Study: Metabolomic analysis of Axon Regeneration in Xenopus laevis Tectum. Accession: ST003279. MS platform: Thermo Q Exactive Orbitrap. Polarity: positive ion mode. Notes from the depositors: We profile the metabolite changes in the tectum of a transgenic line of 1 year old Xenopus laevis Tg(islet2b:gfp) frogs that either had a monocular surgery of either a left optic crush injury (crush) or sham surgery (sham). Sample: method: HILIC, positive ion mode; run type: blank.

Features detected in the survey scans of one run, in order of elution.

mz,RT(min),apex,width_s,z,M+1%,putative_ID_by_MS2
104.1071,0.10,1.1e6,4,-,-,
304.2986,0.11,6.8e5,6,-,-,
74.0968,0.13,3.1e6,4,1,5,
104.1070,0.14,1.4e6,8,-,-,
284.3298,0.19,1.3e7,3,1,20,
74.0968,0.19,5.2e6,4,1,4,
332.3296,0.19,1.5e6,3,1,25,
304.2984,0.19,1.5e6,3,1,23,C21H38N [M]+
256.2987,0.19,1.1e6,4,1,18,
105.1103,0.19,1.0e6,4,1,3,
298.3091,0.19,8.1e5,3,1,18,
167.1536,0.19,8.0e5,4,1,11,
146.1170,0.19,6.4e5,4,1,7,
105.0423,0.19,6.0e5,4,-,-,
113.1072,0.19,5.8e5,3,1,6,
104.1070,0.24,1.0e6,5,-,-,
104.1069,0.29,1.2e7,2,1,8,
74.0968,0.29,4.1e6,2,1,7,
284.3296,0.31,1.5e7,6,1,20,
86.0966,0.31,6.7e6,3,1,5,
332.3293,0.31,1.7e6,6,1,24,
304.2982,0.31,1.7e6,6,1,23,
256.2985,0.31,1.3e6,6,1,18,
298.3089,0.31,9.4e5,6,1,20,C19H40NO+
167.1535,0.31,9.2e5,5,1,10,
146.1169,0.31,9.0e5,2,1,7,
105.0422,0.31,6.6e5,4,-,-,
352.1806,0.31,5.8e5,6,1,21,
104.1069,0.32,1.8e7,4,1,6,
279.0919,0.32,8.1e5,6,1,18,
146.1168,0.34,8.4e5,4,1,8,
104.1068,0.36,2.1e7,5,-,-,
74.0968,0.36,3.5e6,5,-,-,
88.1122,0.36,1.5e6,4,1,6,
86.0966,0.37,5.5e6,3,-,-,
102.0913,0.37,3.2e6,5,-,-,
104.1069,0.49,6.9e6,3,1,11,
74.0968,0.49,3.2e6,5,1,5,
102.0913,0.49,1.4e6,3,1,11,
88.1123,0.49,5.1e5,3,1,12,
104.1069,0.50,1.6e6,6,-,-,
256.2986,0.50,9.0e5,4,-,-,
284.3297,0.52,1.0e7,5,-,-,C19H42N+
332.3295,0.52,1.2e6,5,-,-,
167.1536,0.52,5.3e5,5,-,-,
86.0967,0.55,6.1e5,5,-,-,
284.3298,0.58,1.6e7,4,1,21,C19H42N+
104.1069,0.58,7.5e6,4,1,6,
304.2984,0.58,1.9e6,4,1,22,C21H38N [M]+
332.3295,0.58,1.8e6,4,1,25,
256.2986,0.58,1.5e6,4,1,19,
279.0920,0.58,1.3e6,4,1,19,
102.0914,0.58,1.2e6,4,-,-,
146.1169,0.58,1.2e6,4,1,7,C7H16NO2+
298.3090,0.58,1.1e6,4,1,21,
113.1072,0.58,8.7e5,4,1,7,
352.1807,0.58,6.1e5,4,1,22,
104.1069,0.66,2.3e6,4,-,-,
279.0920,0.66,1.3e6,3,1,20,
298.3089,0.66,1.2e6,4,-,-,
167.1535,0.66,1.1e6,3,-,-,
352.1806,0.66,7.6e5,3,1,22,
104.1068,0.69,1.8e7,7,-,-,
113.1071,0.69,6.3e5,4,-,-,
74.0968,0.72,1.1e6,6,-,-,
284.3297,0.73,2.2e7,4,1,21,C19H42N+
104.1069,0.73,4.0e6,4,-,-,
304.2983,0.73,2.6e6,4,-,-,C21H38N [M]+
256.2986,0.73,2.2e6,4,-,-,
146.1169,0.73,1.6e6,4,1,8,C7H16NO2+
279.0920,0.73,1.6e6,4,1,19,
167.1535,0.73,1.5e6,4,1,10,
113.1071,0.73,1.3e6,4,1,7,
263.0876,0.73,6.0e5,4,-,-,
282.3143,0.73,6.0e5,4,1,20,
352.1806,0.73,5.6e5,4,1,21,
88.1123,0.81,6.7e5,3,-,-,
104.1069,0.83,1.7e7,3,1,5,
74.0968,0.83,4.0e6,5,1,5,
102.0913,0.83,3.4e6,3,1,6,
104.1068,0.85,2.2e7,3,1,4,
88.1122,0.85,1.4e6,3,1,6,
167.1535,0.85,6.6e5,3,1,10,
86.0966,0.89,5.4e5,4,-,-,
74.0968,0.92,2.6e6,5,-,-,
104.1070,0.94,4.5e6,4,-,-,
305.3015,1.02,9.1e5,6,-,-,
263.0874,1.02,6.8e5,3,1,17,
257.3018,1.02,6.5e5,6,-,-,
217.1035,1.02,6.4e5,3,1,8,
284.3295,1.06,3.8e7,6,1,21,C19H42N+
304.2981,1.06,4.2e6,6,-,-,C21H38N [M]+
332.3292,1.06,4.0e6,6,1,25,
256.2984,1.06,3.8e6,5,-,-,
146.1168,1.06,2.3e6,3,1,8,
298.3088,1.06,2.3e6,6,1,20,
113.1071,1.06,1.8e6,3,1,8,
279.0918,1.06,1.7e6,6,-,-,
300.3244,1.06,9.2e5,6,1,20,
282.3142,1.06,8.8e5,3,1,18,
321.2195,1.06,8.1e5,6,-,-,
125.1069,1.06,7.7e5,3,1,7,
360.3604,1.06,7.6e5,6,1,26,
139.1223,1.06,6.9e5,3,1,8,
318.2905,1.06,6.7e5,6,1,17,
86.0966,1.06,6.5e5,3,-,-,
74.0968,1.11,2.9e6,4,1,4,
105.0423,1.11,6.2e5,6,-,-,
284.3299,1.12,2.1e7,4,1,21,C19H42N+
332.3296,1.12,2.3e6,3,-,-,
279.0921,1.12,7.6e5,3,1,17,
113.1072,1.12,5.6e5,3,-,-,
104.1069,1.21,1.2e7,5,1,5,
74.0968,1.21,5.4e6,4,1,5,
304.2982,1.21,3.0e6,3,1,21,
102.0913,1.21,2.7e6,3,1,5,
298.3088,1.21,1.6e6,3,1,21,
88.1122,1.21,9.5e5,3,-,-,
167.1535,1.21,8.1e5,3,1,11,
83.0606,1.21,6.9e5,3,-,-,
105.0422,1.21,6.4e5,3,-,-,
300.3244,1.21,6.0e5,3,1,20,
360.3604,1.21,5.4e5,3,-,-,C25H46N+
284.3296,1.22,2.7e7,5,-,-,
332.3294,1.22,2.8e6,5,1,24,
256.2985,1.22,2.5e6,5,1,18,
279.0919,1.22,1.2e6,3,1,20,
146.1168,1.22,1.1e6,3,1,7,
113.1071,1.22,9.8e5,4,1,7,
104.1069,1.27,3.0e6,8,-,-,
304.2982,1.31,3.3e6,5,-,-,C21H38N [M]+
167.1535,1.31,1.4e6,5,1,10,
300.3244,1.31,8.7e5,5,-,-,
282.3141,1.31,8.4e5,5,1,18,
104.1071,1.33,3.1e6,6,-,-,
298.3088,1.33,2.0e6,5,-,-,
113.1071,1.35,1.3e6,5,1,7,
279.0919,1.35,1.2e6,5,1,19,
105.1102,1.36,8.4e5,3,-,-,
74.0968,1.40,5.0e6,3,-,-,
104.1069,1.41,1.3e7,2,-,-,
86.0966,1.41,3.8e6,6,-,-,
102.0913,1.41,2.7e6,3,-,-,
146.1169,1.41,1.5e6,3,1,7,
105.0423,1.44,7.2e5,6,-,-,
104.1069,1.46,8.9e6,4,-,-,
88.1123,1.49,1.3e6,4,1,9,
104.1069,1.50,1.1e7,6,1,0,
86.0966,1.50,4.2e6,7,1,12,
74.0968,1.50,3.9e6,9,1,12,
105.1103,1.50,1.4e6,5,1,4,
104.1069,1.52,2.6e7,6,1,0,
74.0968,1.52,1.0e7,4,1,4,
86.0966,1.52,9.2e6,3,1,6,
102.0913,1.52,5.7e6,6,1,5,
105.0422,1.52,3.6e6,5,1,4,
83.0606,1.52,2.2e6,6,1,5,
88.1123,1.52,2.1e6,3,1,5,
79.9900,1.52,9.8e5,6,-,-,
95.0605,1.52,6.6e5,4,-,-,
284.3298,1.56,4.0e7,8,-,-,
304.2984,1.56,4.4e6,10,1,21,C21H38N [M]+
332.3295,1.56,4.2e6,10,-,-,
256.2986,1.56,3.6e6,8,-,-,
298.3090,1.56,2.8e6,7,1,19,
279.0921,1.56,2.5e6,4,1,18,
146.1169,1.56,1.6e6,6,1,7,C7H16NO2+
113.1072,1.56,1.4e6,7,1,8,
352.1808,1.56,1.3e6,4,1,23,
300.3246,1.56,1.1e6,7,1,18,
167.1536,1.56,1.1e6,7,1,10,
282.3142,1.56,8.9e5,6,1,18,
263.0877,1.56,8.1e5,8,1,16,
360.3607,1.56,8.0e5,10,1,33,
324.1497,1.56,7.8e5,4,1,21,
217.1038,1.56,7.0e5,4,1,8,
233.2002,1.56,7.0e5,10,1,16,
353.1437,1.56,7.0e5,11,-,-,
125.1070,1.56,6.5e5,9,1,6,
273.1660,1.56,5.6e5,4,1,8,
305.1556,1.56,5.3e5,7,1,14,
261.1297,1.56,5.3e5,5,1,11,
532.3820,1.56,5.2e5,12,-,-,
104.1070,1.57,5.3e6,6,-,-,
279.0920,1.63,1.9e6,9,-,-,
146.1170,1.63,1.3e6,6,-,-,
113.1072,1.63,1.1e6,6,-,-,
284.3298,1.66,3.9e7,9,1,20,
104.1070,1.66,2.1e7,6,1,5,
74.0968,1.66,8.2e6,4,1,5,
304.2985,1.66,4.1e6,6,1,20,C21H38N [M]+
332.3296,1.66,4.0e6,6,1,23,
102.0914,1.66,3.8e6,4,1,5,
105.0423,1.66,3.6e6,4,1,4,
256.2986,1.66,3.2e6,9,-,-,
83.0607,1.66,2.5e6,4,1,4,
298.3090,1.66,2.4e6,9,1,20,
79.9901,1.66,1.6e6,4,-,-,
88.1123,1.66,1.6e6,4,1,6,
352.1807,1.66,1.2e6,8,1,31,
300.3246,1.66,9.7e5,9,1,23,
167.1536,1.66,9.3e5,8,1,11,C10H19N2+
282.3143,1.66,8.7e5,5,1,19,
318.2907,1.66,7.8e5,9,1,21,
324.1497,1.66,7.5e5,4,1,25,
87.0920,1.66,7.5e5,4,-,-,
263.0877,1.66,7.1e5,9,-,-,
344.2264,1.66,6.1e5,6,-,-,
300.2003,1.66,5.6e5,8,1,12,
566.3431,1.66,5.0e5,4,1,38,
576.4081,1.66,5.0e5,5,1,35,
74.0969,1.78,1.1e6,2,-,-,
104.1068,1.80,1.7e6,5,-,-,
104.1069,1.82,7.1e6,3,-,-,
74.0968,1.82,5.1e6,6,1,4,
102.0913,1.82,1.6e6,4,-,-,
256.2986,1.82,1.3e6,7,-,-,
304.2983,1.82,1.3e6,6,-,-,C21H38N [M]+
88.1123,1.82,5.7e5,4,-,-,
285.3331,1.84,2.9e6,7,-,-,
105.0423,1.84,6.2e5,5,-,-,
74.0969,1.87,2.3e6,5,-,-,
86.0966,1.89,5.5e6,3,1,5,
105.1102,1.89,9.0e5,3,-,-,
146.1169,1.89,6.6e5,5,-,-,
284.3297,1.91,2.0e7,12,1,21,C19H42N+
104.1069,1.91,2.7e6,4,-,-,
304.2983,1.91,1.9e6,7,1,21,C21H38N [M]+
332.3295,1.91,1.7e6,13,1,25,
83.0607,1.91,7.0e5,10,1,4,
352.1807,1.93,7.2e5,12,1,24,
104.1069,1.96,5.4e6,4,-,-,
256.2986,1.96,2.0e6,5,1,18,
279.0920,1.96,1.9e6,8,1,19,
298.3090,1.96,1.3e6,12,1,21,
300.3246,1.96,5.7e5,12,1,21,
125.1070,1.96,5.1e5,12,1,6,
104.1069,1.97,3.1e6,3,-,-,
105.0422,1.97,7.1e5,3,-,-,
74.0968,2.01,8.9e5,2,-,-,
74.0968,2.02,3.0e6,4,-,-,
332.3294,2.05,1.5e6,5,-,-,
167.1535,2.06,6.3e5,7,1,9,
284.3297,2.08,1.8e7,7,1,21,C19H42N+
74.0968,2.08,2.7e6,4,1,13,
256.2985,2.08,1.8e6,7,-,-,
298.3089,2.08,1.2e6,7,-,-,
86.0966,2.08,7.0e5,4,-,-,
104.1069,2.10,1.9e7,3,1,5,
74.0968,2.10,7.4e6,2,1,5,
102.0913,2.10,4.1e6,4,1,5,
88.1122,2.10,1.5e6,4,-,-,
100.1121,2.10,6.5e5,4,-,-,
83.0606,2.10,6.4e5,4,1,5,
104.1069,2.15,1.6e7,4,1,5,
284.3297,2.15,1.6e7,8,-,-,C19H42N+
74.0968,2.15,6.9e6,3,-,-,
86.0966,2.15,6.2e6,3,1,5,
102.0913,2.15,3.5e6,4,1,5,
256.2985,2.15,1.5e6,8,-,-,
100.1121,2.15,6.8e5,3,-,-,
104.1068,2.22,1.8e7,5,-,-,
74.0968,2.25,2.0e6,3,-,-,
74.0968,2.27,8.8e6,4,-,-,
86.0966,2.27,5.2e6,11,-,-,
86.0966,2.30,1.3e6,2,-,-,
104.1069,2.31,3.2e7,6,1,0,
284.3296,2.31,2.6e7,8,1,21,C19H42N+
74.0967,2.31,1.0e7,7,1,5,
102.0913,2.31,6.7e6,4,1,5,
279.0919,2.31,3.4e6,7,1,18,
332.3294,2.31,2.9e6,8,1,24,
304.2982,2.31,2.7e6,8,1,22,C21H38N [M]+
256.2985,2.31,2.7e6,8,1,19,
298.3089,2.31,2.0e6,8,1,20,
146.1169,2.31,2.0e6,7,1,8,
105.1102,2.31,1.7e6,4,1,3,
113.1071,2.31,1.6e6,7,1,7,
352.1806,2.31,1.3e6,5,1,24,
100.1121,2.31,1.2e6,6,1,6,
83.0606,2.31,9.7e5,10,1,4,
125.1069,2.31,9.4e5,8,1,6,
300.3245,2.31,9.3e5,7,1,18,
167.1535,2.31,8.4e5,7,1,9,
139.1223,2.31,6.4e5,8,1,8,
87.0999,2.31,5.9e5,4,-,-,
282.3141,2.31,5.9e5,7,1,18,
360.3605,2.31,5.6e5,8,1,26,C25H46N+
263.0876,2.31,5.6e5,8,1,17,
344.2261,2.31,5.6e5,8,1,14,C14H30O8 [M+NH4]+
233.2001,2.31,5.6e5,8,1,16,
300.2001,2.31,5.4e5,7,1,12,C12H30NO7+
324.1495,2.33,6.7e5,6,1,18,
217.1036,2.33,5.9e5,7,1,8,
74.0968,2.35,7.8e6,4,1,6,
105.0422,2.37,7.5e5,10,1,4,
74.0971,2.40,7.4e5,8,-,-,
104.1069,2.44,9.7e6,4,1,5,
74.0968,2.44,7.1e6,4,1,4,
88.1123,2.44,7.8e5,4,1,7,
74.0968,2.48,4.8e6,3,-,-,
86.0966,2.48,1.5e6,4,-,-,
352.1807,2.48,6.2e5,6,-,-,
352.1806,2.54,6.2e5,4,1,26,
284.3297,2.55,2.5e7,7,1,21,
104.1069,2.55,4.4e6,4,1,7,
304.2983,2.55,2.7e6,6,1,22,C21H38N [M]+
332.3294,2.55,2.7e6,7,1,24,
256.2986,2.55,2.4e6,4,1,18,
279.0920,2.55,2.0e6,3,1,19,
298.3089,2.55,1.6e6,4,1,19,
102.0913,2.55,7.2e5,4,-,-,
300.3246,2.55,7.1e5,4,1,19,
125.1070,2.55,6.9e5,4,1,6,
282.3142,2.55,6.6e5,3,1,20,
100.1121,2.55,6.3e5,7,1,6,
105.0423,2.55,6.0e5,5,1,3,
217.1036,2.55,5.4e5,3,1,6,
360.3605,2.55,5.1e5,7,1,25,C25H46N+
263.0876,2.55,5.1e5,4,1,17,
104.1069,2.62,1.4e6,4,-,-,
74.0968,2.70,3.7e7,3,1,4,
285.3330,2.70,2.8e7,3,1,10,
83.0606,2.70,1.1e7,3,1,4,
146.1169,2.70,6.8e6,3,1,9,
88.1122,2.70,5.8e6,3,1,6,
100.1121,2.70,4.6e6,3,1,6,
79.9900,2.70,4.3e6,3,-,-,
105.1102,2.70,4.2e6,3,-,-,
300.3245,2.70,3.6e6,3,1,18,
279.0919,2.70,3.6e6,3,1,19,
167.1535,2.70,3.5e6,3,1,10,
305.3016,2.70,3.2e6,3,1,10,
282.3141,2.70,3.2e6,3,1,21,
360.3605,2.70,2.8e6,3,1,24,C25H46N+
318.2905,2.70,2.6e6,3,1,17,
233.2001,2.70,2.3e6,3,1,14,
263.0876,2.70,2.3e6,3,1,22,
257.3018,2.70,2.1e6,3,1,8,
95.0605,2.70,2.1e6,3,-,-,
352.1806,2.70,2.1e6,5,1,22,
125.1069,2.70,1.9e6,3,1,7,
353.1435,2.70,1.9e6,3,1,21,
299.3122,2.70,1.6e6,3,1,8,
69.0452,2.70,1.6e6,3,-,-,
87.1000,2.70,1.5e6,3,-,-,
139.1224,2.70,1.4e6,3,1,7,
344.2261,2.70,1.4e6,3,1,13,C14H30O8 [M+NH4]+
346.3086,2.70,1.3e6,3,1,23,
305.1554,2.70,1.3e6,3,1,16,
141.1380,2.70,1.3e6,3,1,5,
300.2001,2.70,1.2e6,3,1,13,
388.2520,2.70,1.1e6,3,1,16,
228.2675,2.70,1.1e6,3,1,16,
118.1224,2.70,1.1e6,3,1,7,
261.1296,2.70,1.1e6,3,1,15,
324.1495,2.70,1.1e6,5,1,21,
349.1814,2.70,1.1e6,3,1,14,
102.1277,2.70,1.1e6,3,-,-,
217.1036,2.70,1.0e6,3,1,7,
532.3817,2.70,1.0e6,3,1,29,
132.1014,2.70,1.0e6,3,-,-,
273.1658,2.70,9.9e5,3,1,17,
576.4077,2.70,9.7e5,3,1,34,
111.0915,2.70,9.3e5,3,1,8,
318.2775,2.70,9.3e5,3,1,23,
620.4337,2.70,8.9e5,3,1,35,
326.3764,2.70,8.7e5,3,1,23,
116.1068,2.70,8.5e5,3,-,-,
597.3369,2.70,8.4e5,3,1,29,
277.1126,2.70,8.4e5,3,1,18,
87.0919,2.70,8.3e5,3,-,-,
566.3426,2.70,8.1e5,3,1,29,
103.0947,2.70,8.0e5,3,-,-,
365.1553,2.70,8.0e5,3,-,-,
610.3688,2.70,8.0e5,3,1,34,
432.2781,2.70,7.6e5,3,1,23,
393.2073,2.70,7.5e5,3,1,16,
130.1586,2.70,7.3e5,3,1,9,
488.3556,2.70,7.2e5,3,1,24,
553.3110,2.70,7.1e5,3,1,31,
256.1741,2.70,7.0e5,3,1,10,
296.2932,2.70,7.0e5,3,1,15,
409.1813,2.70,6.9e5,3,-,-,
641.3630,2.70,6.8e5,3,1,34,
284.3379,2.70,6.7e5,4,1,17,
314.3036,2.70,6.5e5,3,1,17,
123.0787,2.70,6.4e5,3,-,-,
654.3947,2.70,6.4e5,3,1,31,
664.4596,2.70,6.3e5,3,1,40,
631.2978,2.70,6.3e5,3,1,32,
312.2880,2.70,6.3e5,3,1,24,
284.2054,2.70,6.2e5,5,1,11,
242.2830,2.70,6.1e5,3,1,15,
270.2778,2.70,6.0e5,3,1,22,
196.2051,2.70,5.9e5,3,1,13,
328.2312,2.70,5.9e5,3,1,13,
284.3365,2.70,5.8e5,3,1,19,
522.3165,2.70,5.7e5,3,1,33,
366.2902,2.70,5.6e5,3,1,23,
